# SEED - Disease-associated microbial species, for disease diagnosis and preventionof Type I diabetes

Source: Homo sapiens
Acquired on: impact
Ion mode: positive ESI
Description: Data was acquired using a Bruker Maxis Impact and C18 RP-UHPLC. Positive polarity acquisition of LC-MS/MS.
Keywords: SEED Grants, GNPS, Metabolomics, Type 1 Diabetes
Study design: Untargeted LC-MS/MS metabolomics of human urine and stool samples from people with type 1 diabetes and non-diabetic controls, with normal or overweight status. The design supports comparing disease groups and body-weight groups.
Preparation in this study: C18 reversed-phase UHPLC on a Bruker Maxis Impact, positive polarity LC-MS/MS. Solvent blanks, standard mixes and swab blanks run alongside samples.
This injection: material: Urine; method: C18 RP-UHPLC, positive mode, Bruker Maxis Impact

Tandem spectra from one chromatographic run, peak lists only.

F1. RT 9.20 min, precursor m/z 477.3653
LARGE, > 40 %: m/z 462.421 477.367
MEDIUM, 10–40 %: m/z 463.425 475.414
SMALL, ≤ 10 %: m/z 475.321

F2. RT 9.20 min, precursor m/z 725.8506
LARGE, > 40 %: m/z 725.851
SMALL, ≤ 10 %: m/z 117.094 175.137 186.130 215.148 233.181 273.189 313.206 331.217 337.111 389.260 409.276 438.293 447.304 467.319 496.345 505.344 525.366 554.381 563.386 599.445 600.443 621.432 667.347 679.477 722.510 723.413 723.519

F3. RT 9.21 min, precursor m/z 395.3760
LARGE, > 40 %: m/z 133.103 145.105 147.120 159.121 395.377
MEDIUM, 10–40 %: m/z 81.072 91.057 93.072 97.103 105.073 107.088 109.104 119.090 123.119 131.089 135.120 143.090 149.136 157.104 161.136 163.152 173.137 185.137 199.151 213.170 255.214
SMALL, ≤ 10 %: m/z 95.087 117.073 121.104 144.095 146.109 160.122 171.121 227.186 241.201 275.282

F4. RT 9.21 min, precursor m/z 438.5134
LARGE, > 40 %: m/z 436.404 438.514

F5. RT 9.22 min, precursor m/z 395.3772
LARGE, > 40 %: m/z 133.104 145.105 147.121 159.121 395.376
MEDIUM, 10–40 %: m/z 81.074 95.088 105.072 107.089 109.103 117.074 119.087 121.103 123.118 131.089 135.119 137.135 143.090 149.136 157.105 161.136 173.138 175.153 185.134 199.153 213.167 255.218
SMALL, ≤ 10 %: m/z 85.104 91.057 93.072 97.105 148.123 160.124 187.151 241.201 329.326

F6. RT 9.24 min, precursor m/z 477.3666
LARGE, > 40 %: m/z 462.420 477.366
MEDIUM, 10–40 %: m/z 463.424 475.417
SMALL, ≤ 10 %: m/z 362.205 475.325

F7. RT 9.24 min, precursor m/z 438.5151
LARGE, > 40 %: m/z 436.405 438.513

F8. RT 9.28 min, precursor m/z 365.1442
LARGE, > 40 %: m/z 365.145
MEDIUM, 10–40 %: m/z 90.979 158.968 363.383
SMALL, ≤ 10 %: m/z 105.036 226.955 243.103 300.887 363.216

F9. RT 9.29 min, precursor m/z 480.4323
LARGE, > 40 %: m/z 462.420 463.423 480.432
MEDIUM, 10–40 %: m/z 477.365
SMALL, ≤ 10 %: m/z 464.428 478.369

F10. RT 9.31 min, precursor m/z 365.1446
LARGE, > 40 %: m/z 365.145
MEDIUM, 10–40 %: m/z 90.978 158.968 363.382
SMALL, ≤ 10 %: m/z 184.893 226.956 243.103 300.901

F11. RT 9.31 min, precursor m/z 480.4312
LARGE, > 40 %: m/z 462.421 480.431
MEDIUM, 10–40 %: m/z 463.423
SMALL, ≤ 10 %: m/z 464.424

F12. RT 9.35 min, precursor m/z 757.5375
LARGE, > 40 %: m/z 757.538
SMALL, ≤ 10 %: m/z 117.095 157.109 337.113 389.260 445.239 447.305 476.288 505.350 563.390 621.432 753.582 754.016 754.523 755.467 755.533 755.582 756.012

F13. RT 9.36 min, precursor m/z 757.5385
LARGE, > 40 %: m/z 757.538
SMALL, ≤ 10 %: m/z 117.093 175.138 186.129 215.150 389.262 445.245 447.301 563.393 621.430 754.521 755.573

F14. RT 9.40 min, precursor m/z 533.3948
LARGE, > 40 %: m/z 533.394
MEDIUM, 10–40 %: m/z 531.397
SMALL, ≤ 10 %: m/z 249.111 530.369

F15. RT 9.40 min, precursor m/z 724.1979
LARGE, > 40 %: m/z 409.276 496.346 721.502 722.507
MEDIUM, 10–40 %: m/z 157.127 313.207 371.251 380.250 389.256 438.300 438.795 439.300 447.307 467.316 467.823 505.345 525.868 554.383 554.886 563.391 621.432 679.472 720.503 721.008 722.002 722.617

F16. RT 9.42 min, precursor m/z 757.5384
LARGE, > 40 %: m/z 757.538
SMALL, ≤ 10 %: m/z 175.137 233.180 389.261 447.304 457.323 505.348 563.386 621.434 754.573 755.583

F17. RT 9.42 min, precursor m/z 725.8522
LARGE, > 40 %: m/z 725.851
SMALL, ≤ 10 %: m/z 117.095 186.129 233.180 273.194 380.256 380.759 389.259 390.267 409.277 412.294 438.298 438.797 447.303 467.323 467.822 496.341 496.848 505.347 525.361 554.383 563.391 621.434 657.468 679.479 680.481 722.503 723.507

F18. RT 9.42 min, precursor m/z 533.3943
LARGE, > 40 %: m/z 533.394
MEDIUM, 10–40 %: m/z 531.399
SMALL, ≤ 10 %: m/z 156.140 530.392

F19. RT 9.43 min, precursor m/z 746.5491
LARGE, > 40 %: m/z 725.517 725.851 726.187
MEDIUM, 10–40 %: m/z 117.094 175.137 389.260 447.304 505.344 563.397 621.431 679.477 726.520 726.853 743.486 743.521 744.493
SMALL, ≤ 10 %: m/z 157.109 186.128 233.179 313.207 331.220 564.397 619.422 622.434 737.519 738.526 743.011 743.589 744.861 746.556

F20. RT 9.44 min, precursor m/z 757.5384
LARGE, > 40 %: m/z 757.538
SMALL, ≤ 10 %: m/z 117.093 389.259 447.301 457.324 505.345 563.392 621.435 754.572 755.514 755.585

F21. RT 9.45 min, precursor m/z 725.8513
LARGE, > 40 %: m/z 725.850
SMALL, ≤ 10 %: m/z 117.094 157.108 313.208 351.234 380.254 389.262 409.274 409.778 438.298 438.803 447.302 467.319 467.823 496.340 496.847 505.342 525.361 525.865 554.382 554.890 563.389 583.407 621.438 679.475 722.507 723.514

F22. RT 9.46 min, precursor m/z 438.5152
LARGE, > 40 %: m/z 438.514
MEDIUM, 10–40 %: m/z 436.405
SMALL, ≤ 10 %: m/z 72.083 186.223

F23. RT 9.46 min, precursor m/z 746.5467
LARGE, > 40 %: m/z 725.515 725.850 726.183
MEDIUM, 10–40 %: m/z 117.093 389.256 447.301 505.348 726.519 726.846 743.013 743.504 744.018 744.528 744.858
SMALL, ≤ 10 %: m/z 115.079 157.108 175.138 186.128 233.181 255.164 313.207 337.116 445.287 448.307 563.390 564.399 621.432 622.433 679.471 737.513 742.518 744.447

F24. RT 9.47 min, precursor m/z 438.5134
LARGE, > 40 %: m/z 438.514
MEDIUM, 10–40 %: m/z 436.403
SMALL, ≤ 10 %: m/z 85.105

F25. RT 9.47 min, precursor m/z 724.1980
LARGE, > 40 %: m/z 721.506 722.506
MEDIUM, 10–40 %: m/z 380.255 389.260 447.302 467.322 496.339 679.477 720.504 721.002
SMALL, ≤ 10 %: m/z 117.095 175.138 351.235 380.755 409.277 438.299 438.797 467.820 468.321 496.846 505.345 525.360 525.861 533.389 554.381 563.389 583.401 621.436 722.008

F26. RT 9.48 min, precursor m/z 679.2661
LARGE, > 40 %: m/z 337.112 365.144
MEDIUM, 10–40 %: m/z 338.116 366.149 677.476
SMALL, ≤ 10 %: m/z 676.465 676.572

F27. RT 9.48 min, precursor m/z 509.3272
LARGE, > 40 %: m/z 509.327
MEDIUM, 10–40 %: m/z 488.437 489.437 506.446 507.398 507.458
SMALL, ≤ 10 %: m/z 240.921 450.382 490.445 492.396 506.339 507.321

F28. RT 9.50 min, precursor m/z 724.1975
LARGE, > 40 %: m/z 467.319 720.508 721.005 721.502 722.503
MEDIUM, 10–40 %: m/z 117.094 157.107 351.231 380.255 389.263 409.274 438.300 438.801 447.302 467.819 496.340 496.843 505.344 525.363 525.867 554.384 563.390 583.402 621.428 679.479 721.421 722.007

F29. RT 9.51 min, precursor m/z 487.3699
LARGE, > 40 %: m/z 487.372
SMALL, ≤ 10 %: m/z 158.969 216.927 226.958 240.926 320.162 375.217 427.326 485.360 485.455

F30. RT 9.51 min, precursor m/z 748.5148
LARGE, > 40 %: m/z 725.515 725.847 726.184 726.519
MEDIUM, 10–40 %: m/z 726.853 745.198 745.540
SMALL, ≤ 10 %: m/z 389.258 505.350 679.476 727.178 744.519 744.854 745.018 746.509 746.569 748.522

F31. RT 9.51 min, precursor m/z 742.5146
LARGE, > 40 %: m/z 742.514
MEDIUM, 10–40 %: m/z 725.516 725.849 739.582 740.580
SMALL, ≤ 10 %: m/z 115.080 117.095 226.955 265.967 337.115 447.306 505.335 621.430 719.511 720.012 726.186 738.552 740.031

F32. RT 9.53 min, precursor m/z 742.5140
LARGE, > 40 %: m/z 742.513
MEDIUM, 10–40 %: m/z 725.517 739.579 740.589
SMALL, ≤ 10 %: m/z 99.083 117.093 226.955 265.965 306.286 337.110 389.263 390.265 399.224 401.315 447.302 448.310 467.329 505.357 622.437 679.470 680.479 719.509 720.508 725.849 726.183 726.528 738.529 738.782 739.026 740.461

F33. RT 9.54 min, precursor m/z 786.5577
LARGE, > 40 %: m/z 786.559
SMALL, ≤ 10 %: m/z 117.095 175.139 186.133 337.111 365.147 389.256 445.243 447.305 505.352 563.390 621.432 679.461 717.508 737.524 783.491 783.611 784.617

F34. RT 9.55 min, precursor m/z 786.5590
LARGE, > 40 %: m/z 786.559
SMALL, ≤ 10 %: m/z 117.094 175.135 186.128 337.113 365.144 389.260 447.301 505.343 563.388 621.433 679.476 737.517 783.527 783.614 784.610

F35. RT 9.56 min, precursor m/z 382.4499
LARGE, > 40 %: m/z 382.450
SMALL, ≤ 10 %: m/z 381.141 382.399

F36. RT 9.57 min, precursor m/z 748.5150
LARGE, > 40 %: m/z 725.517 725.849 726.185
MEDIUM, 10–40 %: m/z 726.521 726.854 745.195 745.522
SMALL, ≤ 10 %: m/z 226.956 337.112 744.861 745.018 745.867 746.554 748.508

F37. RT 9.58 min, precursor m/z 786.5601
LARGE, > 40 %: m/z 786.560
SMALL, ≤ 10 %: m/z 186.128 337.113 389.263 447.304 563.387 621.434 783.611 784.604

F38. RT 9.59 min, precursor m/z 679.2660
LARGE, > 40 %: m/z 337.112 365.144
MEDIUM, 10–40 %: m/z 366.148 677.484
SMALL, ≤ 10 %: m/z 338.114 676.577

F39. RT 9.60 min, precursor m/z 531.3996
LARGE, > 40 %: m/z 531.397
SMALL, ≤ 10 %: m/z 109.104 132.105 158.969 226.956 261.151 275.165 399.404 528.495 529.379 529.439 529.510

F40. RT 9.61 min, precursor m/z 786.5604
LARGE, > 40 %: m/z 786.560
SMALL, ≤ 10 %: m/z 117.094 389.262 447.304 505.348 563.387 621.432 679.475 783.615
